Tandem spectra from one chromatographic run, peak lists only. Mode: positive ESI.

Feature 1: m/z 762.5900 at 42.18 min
184.0114:999 184.9924:293 186.0187:114 378.3150:22 404.3187:35 577.5529:40 621.5167:20

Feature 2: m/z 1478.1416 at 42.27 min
718.6073:999 719.6428:42 732.5793:123 734.5887:68 735.6808:33 743.6425:32 744.6410:101 758.7314:28 760.5867:719 761.6655:31 774.6365:161 901.6456:30 943.6510:87 1419.2137:66

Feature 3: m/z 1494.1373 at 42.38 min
733.6553:31 734.6318:884 735.5972:28 748.6467:126 760.6307:999 761.5797:48 762.7153:24 774.6622:134 917.6611:59 943.7402:59 1435.2191:58

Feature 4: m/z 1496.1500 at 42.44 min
734.6175:592 735.6107:918 736.6023:533 748.6450:66 749.6333:140 750.7061:77 760.6252:563 761.6282:999 762.6198:623 774.6536:78 775.6220:151 776.7079:92 918.7299:60 1437.1281:113

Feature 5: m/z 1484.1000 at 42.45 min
690.7444:139 692.7107:71 716.5627:369 718.6230:650 742.6790:385 756.7068:76 762.8663:74 766.6615:565 768.7433:999 780.7200:125 782.8813:168 792.7808:141 794.6511:563 1425.0613:241

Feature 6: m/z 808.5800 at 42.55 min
184.0451:999 185.0224:31 198.0465:24 625.5728:103 749.5745:522 750.5630:26

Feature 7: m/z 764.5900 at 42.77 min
184.0152:999 185.0064:511 186.0099:525 186.9877:134 188.0363:23 609.6572:21 623.5399:90 705.5691:65 721.5596:21

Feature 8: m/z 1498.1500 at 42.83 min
734.6147:202 735.6826:666 736.6250:829 737.6298:640 738.6343:197 749.7242:107 751.6644:93 760.6654:200 761.6636:651 762.6445:999 763.6351:695 764.6993:262 776.6687:137 1439.2690:102

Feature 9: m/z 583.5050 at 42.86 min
203.1578:82 261.2917:62 267.1948:54 269.1840:195 277.1996:101 279.2469:999 285.1990:152 287.2157:79 297.3153:53 425.4695:58 491.4799:153 509.4563:85 527.3957:331 565.5307:317

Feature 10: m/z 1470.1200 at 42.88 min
734.6022:562 735.6034:999 736.5936:597 748.6910:90 749.6348:146 750.5975:103 917.7115:21 918.7198:74 919.7292:39 1411.1267:50

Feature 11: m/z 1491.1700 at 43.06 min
704.6255:64 705.6146:59 730.5815:299 731.6194:771 744.6176:51 745.6339:115 760.5961:999 761.6163:331 774.7274:124 786.6731:105 787.7073:55 943.6844:846 944.7367:47 1432.1859:42

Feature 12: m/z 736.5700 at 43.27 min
184.0366:999 185.0255:289 186.0213:116

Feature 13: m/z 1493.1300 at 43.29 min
732.6109:999 733.5956:849 746.5995:150 747.5728:115 760.6553:938 761.6208:980 762.6770:175 774.7230:151 775.6065:158 787.6874:118 943.7251:96 944.7655:325 945.8170:158 1434.2241:145

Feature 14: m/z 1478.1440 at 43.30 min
692.5432:76 716.6604:41 717.5992:70 718.5851:999 732.5831:109 734.6287:66 744.6206:171 760.5912:722 761.5922:61 762.6429:41 774.6136:173 786.6490:42 943.6797:93 1419.2145:67

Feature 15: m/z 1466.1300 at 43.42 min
704.6717:95 705.6500:204 706.6515:961 720.6715:115 731.6565:53 732.6364:235 734.6351:211 760.6574:999 761.6808:283 762.6494:86 774.7146:144 943.7330:167 944.7512:110 1407.1873:109

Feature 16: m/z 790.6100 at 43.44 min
184.0523:999 185.0385:362 186.0585:307 187.0460:76 550.4526:40 605.6178:103 635.6565:38 649.6001:306 731.5790:281

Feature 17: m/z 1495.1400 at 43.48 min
734.6229:932 735.6066:850 736.2738:35 748.6204:113 749.6346:127 760.6440:917 761.6381:999 774.6821:130 775.6448:145 917.7615:31 918.6837:53 943.7625:48 944.7675:62 1436.2631:115

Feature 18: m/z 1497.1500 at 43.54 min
734.6288:358 735.6410:879 736.6511:820 737.6459:301 749.7053:155 750.7616:122 751.7309:73 760.6688:428 761.7092:795 762.6662:999 763.6481:463 775.7694:122 776.6448:141 1438.2667:148

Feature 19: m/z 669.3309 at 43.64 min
277.2767:109 295.2884:940 340.0323:301 652.2540:999 653.0113:23

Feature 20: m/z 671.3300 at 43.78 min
195.0763:24 277.3202:35 279.3453:36 295.2658:464 296.2918:229 297.3035:263 339.9967:101 341.0378:73 342.0056:146 654.2349:999

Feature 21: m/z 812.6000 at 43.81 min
184.0161:999 184.9836:165 186.0205:26 627.5685:109 752.5305:24

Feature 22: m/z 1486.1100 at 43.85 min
482.3637:118 692.5573:181 706.7963:388 717.8433:107 718.7910:307 719.4987:250 720.9335:170 730.6846:213 756.7866:171 768.7607:999 782.4464:97 795.1154:262 795.8309:178 1427.1523:307

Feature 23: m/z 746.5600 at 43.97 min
184.0200:999 185.0008:64 186.0281:20 577.5415:63 605.5403:101 623.4514:30 703.4643:321

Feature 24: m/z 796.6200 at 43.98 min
184.0660:999 185.0357:142 186.0733:23 654.6417:36 655.6282:191 737.5648:29

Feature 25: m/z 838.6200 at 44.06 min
184.0184:999 185.0198:215 186.0033:36 653.5800:142

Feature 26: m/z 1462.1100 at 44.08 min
692.6892:183 702.6985:389 730.6431:477 732.6908:906 744.7511:358 746.6323:216 756.7000:203 758.6877:277 759.6535:263 760.8066:235 770.7369:329 884.6829:887 885.6932:999 942.8673:179

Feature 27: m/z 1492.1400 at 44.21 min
706.5239:200 731.7308:45 732.6149:999 734.6072:42 746.5791:104 758.6354:47 760.5833:903 761.5767:69 774.6727:130 786.6268:197 915.7786:56 943.6908:94 969.6431:30 1433.2019:83

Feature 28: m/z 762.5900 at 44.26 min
184.0328:999 185.0448:283 186.0454:105 378.2650:57

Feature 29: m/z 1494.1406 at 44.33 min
732.7177:71 733.6096:99 734.6023:996 748.6798:149 760.6240:999 761.7109:118 762.6978:50 774.7157:170 917.7626:51 943.7388:54 1435.1813:81

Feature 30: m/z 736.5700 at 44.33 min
184.0221:999 185.0160:296 186.0172:133 378.2474:22

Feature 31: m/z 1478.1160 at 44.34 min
692.6448:63 717.6247:64 718.6012:999 732.6149:142 734.7767:59 744.6826:121 746.6892:46 760.6241:763 761.6001:81 762.6223:55 774.6123:140 786.6659:60 943.7526:74 1419.2020:75

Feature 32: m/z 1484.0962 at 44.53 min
692.7266:165 716.6451:165 718.6793:186 722.5240:211 734.6407:565 735.6425:999 736.7323:363 748.5608:577 749.6722:894 750.7581:488 762.6598:180 763.6572:231 768.7976:211 794.6665:331

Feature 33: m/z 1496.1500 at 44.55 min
734.6429:520 735.6486:904 736.6484:549 748.7170:125 749.7554:116 750.7153:65 760.6425:537 761.6603:999 762.6671:648 774.7341:71 775.6917:182 776.6957:80 944.9318:62 1437.2134:149

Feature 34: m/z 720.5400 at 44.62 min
184.0190:239 185.0206:29 577.5767:99 578.6149:148 579.5436:999 580.1473:44

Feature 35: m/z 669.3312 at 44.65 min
277.2816:103 295.2697:994 339.9916:307 651.6854:147 652.3207:999

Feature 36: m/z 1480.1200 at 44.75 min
718.5673:362 719.6161:977 720.6271:799 732.6897:519 733.6699:149 734.6804:387 746.7002:372 748.7162:388 760.7025:999 761.6071:668 762.6656:434 774.6638:325 775.6677:164 1421.1597:267

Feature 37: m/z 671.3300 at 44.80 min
277.3048:45 295.2466:516 296.3223:216 297.3630:250 340.1228:117 341.0260:56 342.0411:183 652.8102:26 654.2881:999

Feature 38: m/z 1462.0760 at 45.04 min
577.5803:599 603.6672:454 692.4100:330 718.5673:722 720.5907:187 730.6747:371 731.7169:150 732.7089:242 744.6488:999 746.6367:437 756.7036:185 758.6886:186 770.6710:253 941.7501:176

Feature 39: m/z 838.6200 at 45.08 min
184.0199:999 185.0160:197 186.0132:46 653.5936:291

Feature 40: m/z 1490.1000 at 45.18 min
703.7825:137 704.7255:268 730.5936:999 732.7173:522 734.5940:162 744.5785:290 758.5873:325 760.6461:878 774.7772:166 786.6399:554 787.6738:296 969.7302:233 970.6638:295 1431.3250:181

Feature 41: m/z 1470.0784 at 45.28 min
707.8195:99 708.7848:106 710.8542:119 734.5732:407 735.5931:999 736.6933:681 748.6066:87 749.6176:145 750.7551:172 762.7645:142 763.7644:171 764.7820:94 918.6996:83 1411.1306:199

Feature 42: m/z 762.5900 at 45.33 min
184.0288:999 185.0046:256 186.0150:105 378.2594:67 385.2545:29

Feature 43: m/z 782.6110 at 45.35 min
184.0220:999 599.5233:170 627.5513:32 641.5698:93 723.4916:881 724.1625:27

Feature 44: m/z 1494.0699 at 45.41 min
732.6224:82 733.6866:155 734.6293:906 748.6261:135 760.6298:999 761.6188:173 762.6147:65 774.6318:140 775.7280:25 787.7317:25 917.7155:56 943.6929:99 944.7274:60 1435.1481:70

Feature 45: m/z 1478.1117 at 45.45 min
692.6296:114 717.7462:62 718.6063:999 732.5901:143 734.6361:95 744.6273:109 746.6718:36 760.6010:874 761.6138:78 774.5781:160 786.7166:103 901.6722:34 943.7566:66 1419.1824:85

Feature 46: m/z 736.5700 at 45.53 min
184.0064:999 185.0074:315 186.0126:131 378.3429:36 718.5634:24

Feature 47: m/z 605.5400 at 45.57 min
135.0568:69 151.0929:56 247.2027:179 248.2025:116 249.1875:62 265.2014:999 266.2104:598 267.2161:366 321.2707:178 322.2708:133 323.2809:62 530.5453:107 531.5234:194 549.2884:231

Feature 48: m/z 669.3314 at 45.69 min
277.2824:85 295.2696:807 340.0114:290 613.4564:48 652.2654:999

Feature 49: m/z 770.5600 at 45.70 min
184.0285:144 627.6416:84 628.6461:181 629.5615:999 630.3333:35

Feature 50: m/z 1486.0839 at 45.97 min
341.3677:94 577.7431:144 692.6517:105 718.6866:709 720.8551:137 742.7134:183 744.7126:101 768.6931:999 769.8289:83 782.6547:205 808.4667:77 901.4363:128 951.8365:103 1427.1710:161

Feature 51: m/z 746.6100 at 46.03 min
184.0237:999 185.0245:139 186.0156:36 505.3759:27 604.5968:20 605.6076:167 703.5201:37

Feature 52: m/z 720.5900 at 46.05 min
183.9907:999 184.9911:140 185.9821:50 280.2299:50 479.3138:22 480.3287:23 577.5517:30 578.5511:37 579.5522:296

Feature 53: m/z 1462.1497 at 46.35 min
718.6160:979 732.6219:141 744.6097:999 758.6272:140 901.6572:75 927.6896:76 1403.2058:62

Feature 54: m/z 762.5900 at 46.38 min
184.0411:999 185.0282:278 186.0238:108 378.2900:29

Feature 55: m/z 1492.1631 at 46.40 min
718.5979:856 732.5953:254 744.6158:321 745.6129:81 746.6221:164 747.7057:129 748.6454:293 758.6042:52 760.6227:140 762.6526:47 774.6227:999 788.6489:120 957.7404:78 1433.0895:94

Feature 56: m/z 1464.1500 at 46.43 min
718.6504:762 719.6345:999 720.6523:644 732.6469:155 733.7580:117 734.7415:92 744.6395:699 745.6478:961 746.6507:979 758.7545:85 759.6780:144 760.6793:153 929.7972:94 1405.1975:113

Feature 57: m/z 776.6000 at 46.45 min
184.0144:999 185.0002:280 186.0263:109 385.3203:53 387.2670:94 390.2460:246 392.2716:157 418.2973:34 591.6641:31 635.5493:28 758.5920:65

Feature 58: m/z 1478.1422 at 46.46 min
718.5891:999 719.6908:27 732.5911:152 733.6322:30 734.5895:193 744.6261:193 746.6287:36 748.6548:30 758.6740:39 760.6337:989 774.6627:159 901.7670:50 943.7118:76 1419.1814:81

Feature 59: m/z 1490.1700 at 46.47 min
718.6825:71 719.6454:65 720.7214:54 744.6245:711 745.6378:999 746.6330:935 758.7448:92 759.7457:117 760.7423:147 770.7004:61 771.6910:91 928.6902:63 929.6869:59 1431.1931:90

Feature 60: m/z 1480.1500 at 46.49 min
718.6183:437 719.6194:828 720.6174:523 732.6588:116 733.6851:147 734.6339:213 735.6682:191 745.6684:184 746.7095:195 760.6308:629 761.6414:999 762.6307:514 774.7058:204 775.6562:177

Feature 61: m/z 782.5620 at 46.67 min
184.0360:276 599.5187:63 627.5735:999 628.2848:37 641.5944:82 723.5105:366

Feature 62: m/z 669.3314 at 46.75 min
277.3060:70 295.2774:855 340.0059:288 557.4449:24 613.4832:279 650.8294:32 652.2642:999 653.0154:20

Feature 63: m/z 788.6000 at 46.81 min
184.0204:999 184.9990:216 186.0163:65 603.5726:163

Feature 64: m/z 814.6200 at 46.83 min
184.0132:999 184.9904:227 185.9864:73 628.9084:25 629.5875:348 673.5997:34 755.5734:65 771.5765:24

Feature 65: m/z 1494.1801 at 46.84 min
718.6506:199 719.6120:380 720.6480:359 734.6411:398 746.6559:920 747.6700:999 748.6725:719 749.6262:245 760.6753:448 761.7001:212 774.6449:395 775.6515:402 776.6395:322 1435.2050:191

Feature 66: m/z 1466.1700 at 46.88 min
718.5780:407 719.5856:540 720.5847:701 721.6763:165 732.6194:107 733.5896:103 734.6223:121 745.5804:118 746.6155:830 747.6257:999 748.6151:740 760.6226:194 761.6869:107 1407.2347:120

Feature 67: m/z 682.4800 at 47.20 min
252.1995:51 256.2911:61 264.2391:652 345.2118:39 490.5623:59 502.5354:999 520.5298:342 536.5131:278 558.4996:208 609.2155:43 626.5621:82 664.7244:119 665.5306:336 673.6335:150

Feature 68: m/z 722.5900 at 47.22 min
184.0088:999 184.9990:290 185.9990:130 364.2428:59 607.3943:25 663.4785:325

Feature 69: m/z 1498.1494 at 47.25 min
704.6973:484 718.7717:913 747.6899:721 748.6418:997 749.7428:929 750.7102:999 751.7385:492 752.5132:474 763.6504:842 776.6644:559 780.7799:807 794.7969:635 977.8524:474 978.7798:538

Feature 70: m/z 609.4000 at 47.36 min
355.0639:151 496.3062:46 497.2911:93 552.4095:241 553.3425:999 554.0929:45

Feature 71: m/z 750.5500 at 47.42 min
184.0133:477 184.9745:198 185.9952:151 187.0061:38 359.2350:166 361.2360:137 364.2110:999 365.2849:56 387.2562:412 390.2539:583 392.2435:587 609.5366:126 663.4969:44 732.5485:313

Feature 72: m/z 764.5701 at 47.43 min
184.0537:220 185.1169:41 186.1069:59 361.3060:23 373.3364:60 378.2820:999 387.2778:444 392.2963:187 404.3219:105 406.3810:110 579.6697:58 623.5986:439 663.5181:114 746.5707:217

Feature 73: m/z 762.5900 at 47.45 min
184.0252:999 185.0062:279 186.0079:103

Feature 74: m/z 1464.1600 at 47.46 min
718.6198:557 719.6472:43 720.6240:411 732.6484:106 734.6204:47 744.6316:274 745.6195:42 746.6468:999 758.6334:50 760.6785:126 901.7012:64 927.7119:31 929.7545:46 1405.1646:69

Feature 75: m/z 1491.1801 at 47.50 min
719.6483:82 720.6910:103 721.7001:115 744.5859:556 745.6212:551 746.6467:999 747.6461:939 758.7004:143 759.7035:97 760.6768:130 761.6913:128 772.7090:159 773.6880:101 1432.3138:94

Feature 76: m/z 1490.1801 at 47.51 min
718.6368:102 720.6083:65 732.6370:20 744.5966:649 745.7563:60 746.6544:999 758.7041:124 760.5661:114 770.6243:87 772.6700:127 786.7089:30 927.6716:85 929.6927:35 1431.2719:67

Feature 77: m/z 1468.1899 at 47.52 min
720.6669:634 721.6357:936 722.6399:553 734.6758:95 735.6710:145 736.6966:110 746.6160:611 747.6468:999 748.6567:659 760.6553:92 761.7368:162 762.7139:117 931.7433:83 1409.1472:121

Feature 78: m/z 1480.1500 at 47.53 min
719.5734:68 720.6422:999 733.6340:45 734.5950:318 746.6312:391 747.6445:73 748.6329:81 760.6203:744 761.6044:97 762.5704:45 774.6149:130 903.6802:35 943.7175:86 1421.2211:69

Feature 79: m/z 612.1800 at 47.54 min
91.0571:138 149.0444:292 221.0835:431 223.0795:144 239.0945:262 285.0087:563 286.0089:214 287.0059:442 299.0612:203 301.0574:196 355.0688:565 356.0692:388 357.0662:999 402.9803:161

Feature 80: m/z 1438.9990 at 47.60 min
692.7867:45 693.6656:46 718.6039:657 719.6421:543 720.6508:999 721.6201:903 732.7161:78 733.6251:109 734.7659:73 735.6646:129 746.7957:82 747.7760:95 902.7582:57 1380.1639:72

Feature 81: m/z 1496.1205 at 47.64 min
720.6255:136 721.7195:319 722.7706:168 746.7473:332 747.6838:966 748.6613:999 749.6779:889 750.7142:307 761.7744:267 762.7416:248 763.6500:136 774.6846:144 775.6849:263 1437.2749:156

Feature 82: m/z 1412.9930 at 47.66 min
692.6829:619 693.5917:463 695.6658:101 706.7850:186 707.6715:70 720.7509:512 721.6910:999 735.7388:186 736.7212:155 814.6942:104 903.7990:245 906.7856:72 1354.3253:165 1355.8781:263

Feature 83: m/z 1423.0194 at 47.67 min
691.7214:86 703.5801:477 704.8213:77 705.6807:178 718.6968:130 719.7424:64 720.7171:999 733.6854:55 734.7255:96 859.9364:49 901.8241:174 902.6969:63 903.7661:867 929.9703:83

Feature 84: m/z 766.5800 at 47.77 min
184.0333:272 526.3548:28 625.5825:999 707.5450:239 723.5601:61

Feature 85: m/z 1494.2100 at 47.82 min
720.6188:128 721.6375:92 734.6364:63 746.6602:617 747.6610:999 748.6589:613 760.6495:133 761.6750:157 762.6465:91 773.6642:106 774.6584:125 930.7460:77 931.7474:76 1435.2100:100

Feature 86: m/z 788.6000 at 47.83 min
184.0127:999 185.0038:183 185.9997:47 603.5518:111 745.5405:21

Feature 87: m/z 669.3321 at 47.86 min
277.2437:76 295.2518:862 339.9821:284 557.4283:40 611.4821:38 612.4573:112 613.4521:505 614.1212:27 650.6752:44 652.2429:999

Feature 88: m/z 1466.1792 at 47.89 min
719.7095:28 720.6454:944 721.6334:43 734.6680:146 745.6840:32 746.6467:999 747.6285:61 748.6957:33 760.6224:152 903.6240:83 929.6870:88 1407.1674:74

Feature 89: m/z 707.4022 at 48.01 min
184.0219:999 184.9729:157 266.3129:24 321.9723:296 333.3245:231 351.3168:940 566.5595:62 583.5041:32 688.9257:36 690.3237:619

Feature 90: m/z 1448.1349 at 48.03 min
703.7406:166 704.8300:329 718.5670:355 728.6902:149 732.7245:605 743.8138:138 744.6963:999 746.5418:473 772.8684:204 830.8187:160 870.7468:187 885.4678:135 915.7628:288 927.7375:442

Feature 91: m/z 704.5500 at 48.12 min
184.0228:174 339.2703:150 340.2773:252 341.2877:175 364.2540:645 365.2511:999 366.2525:610 390.2555:24 391.2760:58 392.2582:36 563.5616:55 686.5726:339

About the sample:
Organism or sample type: Homo sapiens
MS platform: LTQ Orbitrap Velos
Preparation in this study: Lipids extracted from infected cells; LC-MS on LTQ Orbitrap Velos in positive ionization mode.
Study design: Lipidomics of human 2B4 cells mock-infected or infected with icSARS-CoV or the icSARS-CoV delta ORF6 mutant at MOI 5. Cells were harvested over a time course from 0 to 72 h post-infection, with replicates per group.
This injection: dose: MOI 5; time: 60 h post-infection; strain: 2B4; material: cells; method: lipidomics, positive ionization, LTQ Orbitrap Velos; treatment: mock infection
Data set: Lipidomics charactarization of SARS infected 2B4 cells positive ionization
